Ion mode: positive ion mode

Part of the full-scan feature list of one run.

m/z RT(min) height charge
591.563 17.11 3.0e1 -
702.699 17.11 2.9e1 -
663.669 17.11 2.3e1 -
521.488 17.11 2.2e1 -
525.532 17.11 1.6e1 -
588.545 17.12 4.4e1 -
616.583 17.12 4.3e1 -
526.533 17.12 3.9e1 -
217.111 17.12 2.7e1 -
575.532 17.12 2.6e1 -
570.599 17.12 2.3e1 -
618.604 17.12 5.6e1 1
660.637 17.12 5.0e1 -
672.635 17.12 4.7e1 -
313.242 17.12 3.9e1 -
688.676 17.12 3.6e1 -
368.389 17.12 2.9e1 -
586.550 17.12 2.5e1 -
643.584 17.12 2.1e1 -
608.618 17.13 7.1e1 -
582.593 17.13 5.2e1 -
635.627 17.13 3.3e1 -
690.692 17.13 3.1e1 -
631.595 17.13 3.0e1 -
958.557 17.13 2.8e1 -
543.463 17.13 2.8e1 -
692.723 17.13 2.4e1 -
583.608 17.13 2.4e1 -
749.532 17.13 1.8e1 -
102.093 17.13 1.8e1 -
633.456 17.13 1.6e1 -
801.559 17.14 5.8e1 -
662.661 17.14 5.6e1 -
419.322 17.14 4.6e1 -
562.537 17.14 4.4e1 -
593.583 17.14 4.0e1 -
385.292 17.14 3.3e1 -
492.451 17.14 2.0e1 -
577.404 17.14 1.9e1 -
538.538 17.15 5.7e1 -
